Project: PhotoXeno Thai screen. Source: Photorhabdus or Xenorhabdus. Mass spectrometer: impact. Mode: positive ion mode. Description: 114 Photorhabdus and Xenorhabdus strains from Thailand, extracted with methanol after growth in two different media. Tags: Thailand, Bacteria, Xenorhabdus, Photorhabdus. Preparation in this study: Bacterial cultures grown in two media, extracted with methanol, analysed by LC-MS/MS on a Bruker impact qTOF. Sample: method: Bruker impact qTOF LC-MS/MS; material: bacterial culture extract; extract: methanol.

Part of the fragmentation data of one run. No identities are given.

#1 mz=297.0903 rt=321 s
{"mz": 247.123, "i": 100} {"mz": 248.125, "i": 32} {"mz": 172.112, "i": 30} {"mz": 173.108, "i": 29}
{"mz": 105.032, "i": 21} {"mz": 219.091, "i": 19} {"mz": 115.053, "i": 18} {"mz": 120.079, "i": 18}
{"mz": 211.057, "i": 15} {"mz": 256.181, "i": 14} {"mz": 174.115, "i": 12} {"mz": 106.064, "i": 11}
{"mz": 278.094, "i": 11} {"mz": 220.096, "i": 11} {"mz": 146.095, "i": 11} {"mz": 118.064, "i": 11}
{"mz": 179.084, "i": 11} {"mz": 206.098, "i": 11} {"mz": 195.062, "i": 11} {"mz": 134.059, "i": 11}
{"mz": 251.109, "i": 10} {"mz": 103.052, "i": 10} {"mz": 121.027, "i": 8} {"mz": 252.113, "i": 8}
{"mz": 104.050, "i": 8} {"mz": 155.072, "i": 8} {"mz": 275.118, "i": 8} {"mz": 192.091, "i": 7}

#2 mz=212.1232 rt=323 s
{"mz": 105.032, "i": 100} {"mz": 199.075, "i": 24} {"mz": 152.107, "i": 21} {"mz": 96.043, "i": 21}
{"mz": 128.061, "i": 18} {"mz": 171.081, "i": 16} {"mz": 129.069, "i": 15} {"mz": 153.069, "i": 14}
{"mz": 115.053, "i": 11} {"mz": 110.059, "i": 9} {"mz": 155.084, "i": 8} {"mz": 157.064, "i": 8}
{"mz": 143.085, "i": 8} {"mz": 106.036, "i": 7} {"mz": 141.070, "i": 7} {"mz": 152.061, "i": 6}
{"mz": 187.076, "i": 5} {"mz": 170.097, "i": 5} {"mz": 155.061, "i": 5} {"mz": 137.070, "i": 4}
{"mz": 154.075, "i": 4} {"mz": 138.055, "i": 4}

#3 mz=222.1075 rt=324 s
{"mz": 120.080, "i": 100} {"mz": 173.071, "i": 95} {"mz": 191.085, "i": 60} {"mz": 103.053, "i": 54}
{"mz": 130.066, "i": 41} {"mz": 118.064, "i": 39} {"mz": 106.036, "i": 35} {"mz": 132.080, "i": 29}
{"mz": 105.033, "i": 27} {"mz": 115.052, "i": 27} {"mz": 117.056, "i": 27} {"mz": 147.027, "i": 25}
{"mz": 165.069, "i": 21} {"mz": 129.068, "i": 21} {"mz": 117.068, "i": 18} {"mz": 121.013, "i": 18}
{"mz": 107.048, "i": 17} {"mz": 136.099, "i": 16} {"mz": 168.083, "i": 16} {"mz": 209.109, "i": 16}
{"mz": 134.017, "i": 15} {"mz": 197.109, "i": 15} {"mz": 202.034, "i": 15} {"mz": 131.073, "i": 15}
{"mz": 97.064, "i": 14} {"mz": 98.006, "i": 14} {"mz": 135.056, "i": 14} {"mz": 128.062, "i": 14}

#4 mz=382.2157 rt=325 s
{"mz": 132.065, "i": 100} {"mz": 120.080, "i": 62} {"mz": 147.112, "i": 52} {"mz": 336.123, "i": 49}
{"mz": 133.085, "i": 39} {"mz": 130.086, "i": 30} {"mz": 222.095, "i": 29} {"mz": 144.076, "i": 28}
{"mz": 204.138, "i": 27} {"mz": 235.076, "i": 26} {"mz": 290.118, "i": 25} {"mz": 166.090, "i": 22}
{"mz": 378.238, "i": 21} {"mz": 104.052, "i": 20} {"mz": 188.103, "i": 17} {"mz": 177.112, "i": 16}
{"mz": 236.107, "i": 16} {"mz": 255.075, "i": 15} {"mz": 105.032, "i": 13} {"mz": 345.159, "i": 12}
{"mz": 232.131, "i": 12} {"mz": 264.139, "i": 10} {"mz": 102.066, "i": 8} {"mz": 337.127, "i": 8}
{"mz": 379.241, "i": 8} {"mz": 363.169, "i": 7} {"mz": 205.140, "i": 7} {"mz": 318.112, "i": 7}

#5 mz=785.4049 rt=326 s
{"mz": 785.410, "i": 100} {"mz": 430.248, "i": 24} {"mz": 216.101, "i": 18} {"mz": 132.066, "i": 13}
{"mz": 385.231, "i": 13} {"mz": 403.130, "i": 12} {"mz": 200.107, "i": 10} {"mz": 431.251, "i": 8}
{"mz": 474.240, "i": 7} {"mz": 250.091, "i": 7} {"mz": 105.031, "i": 7} {"mz": 501.291, "i": 6}
{"mz": 133.085, "i": 5} {"mz": 230.114, "i": 5} {"mz": 322.137, "i": 5} {"mz": 301.115, "i": 5}
{"mz": 236.114, "i": 5} {"mz": 271.097, "i": 5} {"mz": 285.141, "i": 5} {"mz": 297.089, "i": 5}
{"mz": 518.817, "i": 5} {"mz": 328.204, "i": 5} {"mz": 238.077, "i": 4} {"mz": 244.094, "i": 4}
{"mz": 348.183, "i": 4} {"mz": 452.092, "i": 4} {"mz": 309.176, "i": 4} {"mz": 727.291, "i": 4}

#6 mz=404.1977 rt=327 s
{"mz": 133.085, "i": 100} {"mz": 325.133, "i": 45} {"mz": 122.064, "i": 39} {"mz": 177.112, "i": 34}
{"mz": 99.043, "i": 24} {"mz": 144.077, "i": 23} {"mz": 111.043, "i": 21} {"mz": 155.069, "i": 21}
{"mz": 166.090, "i": 17} {"mz": 343.143, "i": 15} {"mz": 404.202, "i": 14} {"mz": 402.202, "i": 12}
{"mz": 326.136, "i": 12} {"mz": 175.097, "i": 11} {"mz": 131.069, "i": 10} {"mz": 129.054, "i": 10}
{"mz": 219.123, "i": 10} {"mz": 241.136, "i": 9} {"mz": 297.102, "i": 9} {"mz": 339.169, "i": 8}
{"mz": 102.065, "i": 7} {"mz": 173.081, "i": 7} {"mz": 100.050, "i": 7} {"mz": 246.093, "i": 7}
{"mz": 199.096, "i": 7} {"mz": 134.088, "i": 6} {"mz": 125.059, "i": 6} {"mz": 297.139, "i": 6}

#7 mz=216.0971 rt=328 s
{"mz": 105.032, "i": 100} {"mz": 199.075, "i": 23} {"mz": 128.061, "i": 16} {"mz": 171.081, "i": 14}
{"mz": 129.069, "i": 12} {"mz": 153.069, "i": 11} {"mz": 110.059, "i": 9} {"mz": 143.085, "i": 8}
{"mz": 141.069, "i": 8} {"mz": 115.053, "i": 8} {"mz": 155.085, "i": 7} {"mz": 106.036, "i": 7}
{"mz": 138.055, "i": 5} {"mz": 157.065, "i": 5} {"mz": 152.062, "i": 4}

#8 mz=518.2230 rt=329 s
{"mz": 430.248, "i": 100} {"mz": 385.227, "i": 34} {"mz": 431.252, "i": 30} {"mz": 386.230, "i": 9}
{"mz": 272.144, "i": 8} {"mz": 369.230, "i": 8} {"mz": 286.159, "i": 7} {"mz": 300.162, "i": 6}
{"mz": 196.113, "i": 6} {"mz": 133.085, "i": 5} {"mz": 432.255, "i": 4} {"mz": 284.142, "i": 4}
{"mz": 235.122, "i": 4}

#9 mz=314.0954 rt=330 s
{"mz": 300.113, "i": 100} {"mz": 222.066, "i": 41} {"mz": 130.052, "i": 24} {"mz": 174.043, "i": 21}
{"mz": 204.082, "i": 20} {"mz": 301.117, "i": 13} {"mz": 270.111, "i": 13} {"mz": 156.043, "i": 11}
{"mz": 128.036, "i": 10} {"mz": 221.108, "i": 10} {"mz": 206.096, "i": 10} {"mz": 106.063, "i": 9}
{"mz": 132.067, "i": 9} {"mz": 120.081, "i": 7} {"mz": 223.070, "i": 7} {"mz": 116.049, "i": 6}
{"mz": 105.032, "i": 6} {"mz": 222.110, "i": 6} {"mz": 183.054, "i": 6} {"mz": 271.112, "i": 5}
{"mz": 222.089, "i": 5} {"mz": 248.070, "i": 5} {"mz": 143.059, "i": 5} {"mz": 104.049, "i": 5}
{"mz": 232.075, "i": 5} {"mz": 132.044, "i": 4} {"mz": 202.038, "i": 4} {"mz": 131.054, "i": 4}

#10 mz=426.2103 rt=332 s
{"mz": 133.085, "i": 100} {"mz": 177.112, "i": 27} {"mz": 122.064, "i": 25} {"mz": 111.043, "i": 24}
{"mz": 99.043, "i": 21} {"mz": 144.078, "i": 17} {"mz": 155.069, "i": 14} {"mz": 241.136, "i": 14}
{"mz": 166.092, "i": 12} {"mz": 131.069, "i": 12} {"mz": 219.122, "i": 12} {"mz": 426.215, "i": 11}
{"mz": 129.054, "i": 10} {"mz": 263.149, "i": 9} {"mz": 188.104, "i": 8} {"mz": 100.049, "i": 7}
{"mz": 259.067, "i": 7} {"mz": 285.161, "i": 6} {"mz": 197.109, "i": 6} {"mz": 424.121, "i": 6}
{"mz": 173.081, "i": 6} {"mz": 155.098, "i": 6} {"mz": 102.067, "i": 6} {"mz": 199.098, "i": 6}
{"mz": 134.089, "i": 5} {"mz": 175.096, "i": 4} {"mz": 117.090, "i": 4} {"mz": 305.159, "i": 4}

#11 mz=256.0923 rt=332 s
{"mz": 152.106, "i": 100} {"mz": 194.117, "i": 84} {"mz": 166.123, "i": 40} {"mz": 106.064, "i": 33}
{"mz": 148.112, "i": 30} {"mz": 152.070, "i": 25} {"mz": 111.043, "i": 20} {"mz": 110.059, "i": 20}
{"mz": 129.054, "i": 15} {"mz": 195.121, "i": 13} {"mz": 212.128, "i": 13} {"mz": 96.044, "i": 11}
{"mz": 124.075, "i": 10} {"mz": 194.060, "i": 10} {"mz": 116.048, "i": 9} {"mz": 153.110, "i": 9}
{"mz": 128.070, "i": 9} {"mz": 122.096, "i": 8} {"mz": 180.066, "i": 8} {"mz": 130.085, "i": 7}
{"mz": 108.080, "i": 7} {"mz": 112.075, "i": 7} {"mz": 112.051, "i": 6} {"mz": 138.054, "i": 6}
{"mz": 133.087, "i": 5} {"mz": 98.059, "i": 4} {"mz": 107.070, "i": 4} {"mz": 176.107, "i": 4}

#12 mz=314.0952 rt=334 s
{"mz": 174.042, "i": 100} {"mz": 300.113, "i": 99} {"mz": 130.052, "i": 74} {"mz": 222.067, "i": 49}
{"mz": 204.081, "i": 46} {"mz": 105.033, "i": 41} {"mz": 221.107, "i": 40} {"mz": 154.087, "i": 40}
{"mz": 270.110, "i": 29} {"mz": 179.084, "i": 25} {"mz": 106.063, "i": 25} {"mz": 132.044, "i": 23}
{"mz": 248.071, "i": 23} {"mz": 128.037, "i": 23} {"mz": 121.027, "i": 22} {"mz": 271.180, "i": 21}
{"mz": 206.094, "i": 19} {"mz": 176.055, "i": 16} {"mz": 145.077, "i": 16} {"mz": 156.041, "i": 15}
{"mz": 220.075, "i": 15} {"mz": 124.111, "i": 14} {"mz": 98.094, "i": 14} {"mz": 144.046, "i": 14}
{"mz": 189.048, "i": 13} {"mz": 202.039, "i": 13} {"mz": 100.076, "i": 13} {"mz": 108.079, "i": 13}

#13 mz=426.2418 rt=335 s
{"mz": 133.085, "i": 100} {"mz": 166.090, "i": 73} {"mz": 144.076, "i": 67} {"mz": 177.112, "i": 51}
{"mz": 188.103, "i": 31} {"mz": 210.116, "i": 22} {"mz": 232.131, "i": 19} {"mz": 424.122, "i": 16}
{"mz": 417.241, "i": 15} {"mz": 221.139, "i": 15} {"mz": 122.064, "i": 14} {"mz": 254.141, "i": 12}
{"mz": 111.043, "i": 10} {"mz": 417.740, "i": 9} {"mz": 155.098, "i": 8} {"mz": 199.125, "i": 7}
{"mz": 99.044, "i": 7} {"mz": 134.089, "i": 7} {"mz": 418.245, "i": 6} {"mz": 263.150, "i": 6}
{"mz": 131.069, "i": 5} {"mz": 102.067, "i": 5} {"mz": 276.155, "i": 5} {"mz": 197.110, "i": 5}
{"mz": 175.096, "i": 5} {"mz": 132.063, "i": 5} {"mz": 155.071, "i": 4} {"mz": 305.157, "i": 4}

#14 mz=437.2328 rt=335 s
{"mz": 182.046, "i": 100} {"mz": 133.084, "i": 56} {"mz": 173.081, "i": 56} {"mz": 105.053, "i": 49}
{"mz": 279.149, "i": 49} {"mz": 164.034, "i": 47} {"mz": 191.090, "i": 45} {"mz": 155.071, "i": 40}
{"mz": 160.046, "i": 27} {"mz": 437.232, "i": 27} {"mz": 185.129, "i": 25} {"mz": 166.088, "i": 24}
{"mz": 128.070, "i": 24} {"mz": 391.105, "i": 23} {"mz": 177.112, "i": 22} {"mz": 435.295, "i": 22}
{"mz": 230.118, "i": 18} {"mz": 138.056, "i": 18} {"mz": 149.023, "i": 18} {"mz": 435.158, "i": 16}
{"mz": 214.085, "i": 15} {"mz": 196.074, "i": 15} {"mz": 434.210, "i": 14} {"mz": 363.088, "i": 14}
{"mz": 95.048, "i": 14} {"mz": 435.218, "i": 14} {"mz": 268.085, "i": 14} {"mz": 258.142, "i": 13}

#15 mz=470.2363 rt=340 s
{"mz": 470.242, "i": 100} {"mz": 133.085, "i": 61} {"mz": 177.111, "i": 19} {"mz": 111.044, "i": 16}
{"mz": 99.043, "i": 14} {"mz": 166.091, "i": 7} {"mz": 219.122, "i": 7} {"mz": 144.077, "i": 6}
{"mz": 131.069, "i": 6} {"mz": 155.070, "i": 6} {"mz": 122.065, "i": 5} {"mz": 241.136, "i": 5}
{"mz": 100.051, "i": 4} {"mz": 467.233, "i": 4} {"mz": 263.147, "i": 4} {"mz": 113.059, "i": 4}
{"mz": 261.133, "i": 4} {"mz": 221.141, "i": 4} {"mz": 125.058, "i": 4} {"mz": 230.113, "i": 4}
{"mz": 285.164, "i": 4} {"mz": 305.156, "i": 4} {"mz": 102.066, "i": 4} {"mz": 389.151, "i": 3}
{"mz": 124.080, "i": 3} {"mz": 173.081, "i": 3} {"mz": 239.147, "i": 3} {"mz": 129.054, "i": 3}

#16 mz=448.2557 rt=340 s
{"mz": 133.085, "i": 100} {"mz": 166.090, "i": 56} {"mz": 144.076, "i": 54} {"mz": 177.112, "i": 34}
{"mz": 188.103, "i": 33} {"mz": 439.251, "i": 25} {"mz": 210.116, "i": 24} {"mz": 340.180, "i": 20}
{"mz": 323.153, "i": 18} {"mz": 232.129, "i": 17} {"mz": 211.121, "i": 16} {"mz": 439.755, "i": 16}
{"mz": 239.117, "i": 15} {"mz": 221.137, "i": 13} {"mz": 254.142, "i": 13} {"mz": 283.107, "i": 11}
{"mz": 258.092, "i": 10} {"mz": 295.123, "i": 9} {"mz": 384.171, "i": 8} {"mz": 131.068, "i": 7}
{"mz": 122.062, "i": 7} {"mz": 276.157, "i": 7} {"mz": 341.179, "i": 6} {"mz": 284.110, "i": 6}
{"mz": 402.182, "i": 6} {"mz": 134.090, "i": 6} {"mz": 275.116, "i": 6} {"mz": 324.157, "i": 6}

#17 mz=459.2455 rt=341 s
{"mz": 133.086, "i": 100} {"mz": 416.234, "i": 51} {"mz": 418.107, "i": 44} {"mz": 455.223, "i": 37}
{"mz": 144.077, "i": 37} {"mz": 164.071, "i": 32} {"mz": 128.070, "i": 29} {"mz": 182.059, "i": 29}
{"mz": 177.113, "i": 28} {"mz": 455.726, "i": 28} {"mz": 131.072, "i": 28} {"mz": 244.096, "i": 23}
{"mz": 174.092, "i": 23} {"mz": 179.120, "i": 22} {"mz": 252.124, "i": 22} {"mz": 418.194, "i": 22}
{"mz": 249.106, "i": 21} {"mz": 241.134, "i": 21} {"mz": 457.242, "i": 21} {"mz": 129.054, "i": 21}
{"mz": 221.140, "i": 20} {"mz": 155.068, "i": 19} {"mz": 166.090, "i": 19} {"mz": 144.041, "i": 18}
{"mz": 456.203, "i": 18} {"mz": 457.198, "i": 17} {"mz": 300.118, "i": 16} {"mz": 183.148, "i": 16}

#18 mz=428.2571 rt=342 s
{"mz": 133.085, "i": 100} {"mz": 177.112, "i": 43} {"mz": 102.066, "i": 42} {"mz": 345.197, "i": 39}
{"mz": 155.099, "i": 30} {"mz": 389.186, "i": 30} {"mz": 124.079, "i": 26} {"mz": 199.125, "i": 13}
{"mz": 146.093, "i": 12} {"mz": 200.108, "i": 10} {"mz": 244.097, "i": 10} {"mz": 221.138, "i": 9}
{"mz": 134.089, "i": 7} {"mz": 245.104, "i": 7} {"mz": 111.072, "i": 7} {"mz": 328.170, "i": 6}
{"mz": 105.033, "i": 6} {"mz": 243.152, "i": 5} {"mz": 371.174, "i": 5} {"mz": 300.139, "i": 5}
{"mz": 302.154, "i": 5} {"mz": 236.104, "i": 4}

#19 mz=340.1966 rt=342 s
{"mz": 120.079, "i": 100} {"mz": 337.192, "i": 53} {"mz": 118.064, "i": 52} {"mz": 134.955, "i": 42}
{"mz": 130.064, "i": 37} {"mz": 105.032, "i": 31} {"mz": 238.121, "i": 30} {"mz": 301.131, "i": 26}
{"mz": 338.186, "i": 25} {"mz": 326.134, "i": 23} {"mz": 117.069, "i": 22} {"mz": 340.192, "i": 21}
{"mz": 197.108, "i": 21} {"mz": 125.106, "i": 20} {"mz": 214.086, "i": 20} {"mz": 222.125, "i": 20}
{"mz": 175.065, "i": 20} {"mz": 246.022, "i": 20} {"mz": 186.130, "i": 19} {"mz": 242.082, "i": 19}
{"mz": 165.101, "i": 18} {"mz": 245.118, "i": 18} {"mz": 228.101, "i": 18} {"mz": 212.106, "i": 18}
{"mz": 115.053, "i": 17} {"mz": 150.090, "i": 17} {"mz": 142.063, "i": 16} {"mz": 146.059, "i": 16}

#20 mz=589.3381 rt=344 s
{"mz": 133.085, "i": 100} {"mz": 177.112, "i": 36} {"mz": 239.149, "i": 11} {"mz": 155.070, "i": 10}
{"mz": 243.123, "i": 10} {"mz": 283.175, "i": 9} {"mz": 195.123, "i": 9} {"mz": 111.043, "i": 9}
{"mz": 287.149, "i": 8} {"mz": 327.202, "i": 8} {"mz": 375.199, "i": 8} {"mz": 221.138, "i": 7}
{"mz": 134.089, "i": 7} {"mz": 199.096, "i": 7} {"mz": 371.228, "i": 7} {"mz": 175.096, "i": 7}
{"mz": 131.070, "i": 6} {"mz": 331.175, "i": 5} {"mz": 137.059, "i": 4} {"mz": 415.255, "i": 4}
{"mz": 151.096, "i": 4}

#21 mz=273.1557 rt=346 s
{"mz": 156.068, "i": 100} {"mz": 155.063, "i": 87} {"mz": 145.075, "i": 36} {"mz": 189.048, "i": 36}
{"mz": 128.053, "i": 33} {"mz": 162.037, "i": 24} {"mz": 118.064, "i": 15} {"mz": 210.128, "i": 14}
{"mz": 157.071, "i": 10} {"mz": 130.064, "i": 8} {"mz": 105.033, "i": 6} {"mz": 143.069, "i": 6}
{"mz": 190.051, "i": 6} {"mz": 146.078, "i": 5} {"mz": 182.096, "i": 5} {"mz": 129.057, "i": 5}
{"mz": 116.052, "i": 4} {"mz": 107.047, "i": 4} {"mz": 211.128, "i": 4}

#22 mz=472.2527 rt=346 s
{"mz": 472.257, "i": 100} {"mz": 166.090, "i": 6} {"mz": 133.085, "i": 5} {"mz": 144.076, "i": 5}
{"mz": 469.251, "i": 4} {"mz": 188.104, "i": 3} {"mz": 470.243, "i": 3} {"mz": 210.116, "i": 3}
{"mz": 177.111, "i": 2} {"mz": 461.265, "i": 2} {"mz": 469.748, "i": 2} {"mz": 470.743, "i": 2}
{"mz": 158.118, "i": 2} {"mz": 254.145, "i": 1} {"mz": 232.130, "i": 1} {"mz": 461.766, "i": 1}
{"mz": 462.267, "i": 1} {"mz": 240.099, "i": 1} {"mz": 214.154, "i": 1} {"mz": 221.138, "i": 1}
{"mz": 134.090, "i": 1} {"mz": 155.098, "i": 1} {"mz": 256.099, "i": 1} {"mz": 470.197, "i": 1}

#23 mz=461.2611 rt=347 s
{"mz": 133.086, "i": 100} {"mz": 166.090, "i": 61} {"mz": 144.077, "i": 58} {"mz": 177.112, "i": 47}
{"mz": 188.103, "i": 38} {"mz": 210.116, "i": 23} {"mz": 221.138, "i": 19} {"mz": 155.098, "i": 15}
{"mz": 240.100, "i": 10} {"mz": 102.067, "i": 9} {"mz": 124.080, "i": 9} {"mz": 254.143, "i": 9}
{"mz": 199.125, "i": 8} {"mz": 265.166, "i": 7} {"mz": 461.266, "i": 7} {"mz": 232.130, "i": 7}
{"mz": 218.120, "i": 7} {"mz": 134.088, "i": 6} {"mz": 149.073, "i": 6} {"mz": 182.081, "i": 6}
{"mz": 298.155, "i": 5} {"mz": 234.090, "i": 5} {"mz": 241.101, "i": 5} {"mz": 146.094, "i": 5}
{"mz": 276.155, "i": 5} {"mz": 459.244, "i": 5} {"mz": 185.120, "i": 4} {"mz": 131.069, "i": 4}

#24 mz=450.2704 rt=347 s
{"mz": 133.085, "i": 100} {"mz": 143.117, "i": 59} {"mz": 265.170, "i": 50} {"mz": 177.112, "i": 39}
{"mz": 102.066, "i": 31} {"mz": 188.176, "i": 29} {"mz": 155.099, "i": 29} {"mz": 124.079, "i": 24}
{"mz": 120.079, "i": 16} {"mz": 221.139, "i": 16} {"mz": 323.176, "i": 15} {"mz": 103.053, "i": 15}
{"mz": 247.181, "i": 13} {"mz": 199.125, "i": 12} {"mz": 407.281, "i": 11} {"mz": 114.091, "i": 11}
{"mz": 251.154, "i": 10} {"mz": 266.173, "i": 10} {"mz": 238.122, "i": 9} {"mz": 146.094, "i": 8}
{"mz": 144.119, "i": 7} {"mz": 405.183, "i": 7} {"mz": 447.275, "i": 7} {"mz": 198.159, "i": 6}
{"mz": 387.170, "i": 6} {"mz": 196.075, "i": 6} {"mz": 111.072, "i": 5} {"mz": 390.253, "i": 5}

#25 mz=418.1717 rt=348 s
{"mz": 200.107, "i": 100} {"mz": 149.023, "i": 75} {"mz": 196.076, "i": 40} {"mz": 105.032, "i": 32}
{"mz": 170.097, "i": 26} {"mz": 268.108, "i": 22} {"mz": 172.112, "i": 21} {"mz": 353.186, "i": 19}
{"mz": 198.092, "i": 19} {"mz": 297.197, "i": 17} {"mz": 100.110, "i": 14} {"mz": 202.120, "i": 14}
{"mz": 144.043, "i": 13} {"mz": 201.109, "i": 13} {"mz": 281.200, "i": 13} {"mz": 246.092, "i": 12}
{"mz": 129.069, "i": 12} {"mz": 212.109, "i": 11} {"mz": 311.138, "i": 10} {"mz": 209.121, "i": 9}
{"mz": 354.188, "i": 9} {"mz": 185.095, "i": 9} {"mz": 128.070, "i": 8} {"mz": 173.072, "i": 8}
{"mz": 224.142, "i": 8} {"mz": 194.097, "i": 8} {"mz": 150.027, "i": 8} {"mz": 130.064, "i": 8}

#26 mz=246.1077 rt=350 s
{"mz": 186.091, "i": 100} {"mz": 136.075, "i": 26} {"mz": 228.101, "i": 23} {"mz": 115.053, "i": 19}
{"mz": 121.010, "i": 18} {"mz": 187.094, "i": 16} {"mz": 103.052, "i": 12} {"mz": 120.082, "i": 12}
{"mz": 154.071, "i": 11} {"mz": 113.999, "i": 10} {"mz": 198.054, "i": 9} {"mz": 98.059, "i": 8}
{"mz": 104.050, "i": 8} {"mz": 117.068, "i": 8} {"mz": 105.032, "i": 8} {"mz": 172.076, "i": 8}
{"mz": 124.075, "i": 7} {"mz": 170.096, "i": 7} {"mz": 229.105, "i": 7} {"mz": 157.088, "i": 7}
{"mz": 107.050, "i": 7} {"mz": 144.079, "i": 7} {"mz": 172.112, "i": 7} {"mz": 130.066, "i": 6}
{"mz": 202.122, "i": 6} {"mz": 126.037, "i": 6} {"mz": 160.077, "i": 6} {"mz": 174.089, "i": 6}

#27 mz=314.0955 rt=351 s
{"mz": 268.133, "i": 100} {"mz": 226.122, "i": 49} {"mz": 220.087, "i": 34} {"mz": 268.090, "i": 23}
{"mz": 270.110, "i": 23} {"mz": 188.107, "i": 21} {"mz": 207.078, "i": 19} {"mz": 269.137, "i": 16}
{"mz": 250.122, "i": 16} {"mz": 105.032, "i": 14} {"mz": 234.112, "i": 13} {"mz": 226.057, "i": 12}
{"mz": 253.067, "i": 11} {"mz": 227.123, "i": 8} {"mz": 173.034, "i": 8} {"mz": 116.047, "i": 8}
{"mz": 252.061, "i": 8} {"mz": 198.091, "i": 7} {"mz": 198.129, "i": 7} {"mz": 156.080, "i": 7}
{"mz": 221.092, "i": 7} {"mz": 271.116, "i": 7} {"mz": 118.063, "i": 7} {"mz": 160.112, "i": 6}
{"mz": 208.108, "i": 6} {"mz": 166.066, "i": 6} {"mz": 120.080, "i": 5} {"mz": 153.053, "i": 5}

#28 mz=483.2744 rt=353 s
{"mz": 133.085, "i": 100} {"mz": 188.104, "i": 56} {"mz": 144.076, "i": 54} {"mz": 166.090, "i": 54}
{"mz": 177.113, "i": 46} {"mz": 232.130, "i": 23} {"mz": 155.099, "i": 22} {"mz": 124.079, "i": 20}
{"mz": 221.139, "i": 19} {"mz": 483.275, "i": 15} {"mz": 105.032, "i": 12} {"mz": 146.091, "i": 11}
{"mz": 199.126, "i": 10} {"mz": 140.071, "i": 10} {"mz": 280.142, "i": 9} {"mz": 480.178, "i": 9}
{"mz": 102.067, "i": 9} {"mz": 194.080, "i": 9} {"mz": 288.098, "i": 8} {"mz": 254.143, "i": 8}
{"mz": 481.190, "i": 8} {"mz": 279.111, "i": 7} {"mz": 235.113, "i": 7} {"mz": 480.239, "i": 7}
{"mz": 481.220, "i": 7} {"mz": 481.264, "i": 7} {"mz": 112.073, "i": 6} {"mz": 120.079, "i": 6}

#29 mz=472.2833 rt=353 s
{"mz": 133.085, "i": 100} {"mz": 177.112, "i": 40} {"mz": 102.066, "i": 27} {"mz": 155.097, "i": 22}
{"mz": 221.140, "i": 21} {"mz": 124.080, "i": 17} {"mz": 430.248, "i": 15} {"mz": 146.093, "i": 15}
{"mz": 456.231, "i": 15} {"mz": 140.070, "i": 14} {"mz": 470.232, "i": 13} {"mz": 218.118, "i": 12}
{"mz": 112.075, "i": 11} {"mz": 134.089, "i": 10} {"mz": 257.129, "i": 10} {"mz": 437.239, "i": 10}
{"mz": 158.117, "i": 9} {"mz": 469.881, "i": 9} {"mz": 371.267, "i": 9} {"mz": 199.126, "i": 8}
{"mz": 349.849, "i": 7} {"mz": 428.231, "i": 7} {"mz": 243.156, "i": 7} {"mz": 137.061, "i": 7}
{"mz": 199.086, "i": 7} {"mz": 130.087, "i": 7} {"mz": 111.072, "i": 6} {"mz": 200.070, "i": 6}

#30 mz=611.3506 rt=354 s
{"mz": 133.085, "i": 100} {"mz": 227.034, "i": 57} {"mz": 177.112, "i": 28} {"mz": 611.355, "i": 25}
{"mz": 257.127, "i": 21} {"mz": 140.071, "i": 13} {"mz": 221.136, "i": 13} {"mz": 175.097, "i": 13}
{"mz": 353.155, "i": 11} {"mz": 283.174, "i": 11} {"mz": 532.250, "i": 11} {"mz": 195.121, "i": 10}
{"mz": 155.071, "i": 10} {"mz": 435.297, "i": 10} {"mz": 99.042, "i": 9} {"mz": 339.089, "i": 9}
{"mz": 325.151, "i": 8} {"mz": 435.804, "i": 8} {"mz": 393.809, "i": 8} {"mz": 216.099, "i": 7}
{"mz": 314.095, "i": 7} {"mz": 378.152, "i": 7} {"mz": 239.146, "i": 7} {"mz": 310.172, "i": 7}
{"mz": 327.205, "i": 7} {"mz": 609.250, "i": 7} {"mz": 532.755, "i": 7} {"mz": 581.315, "i": 7}
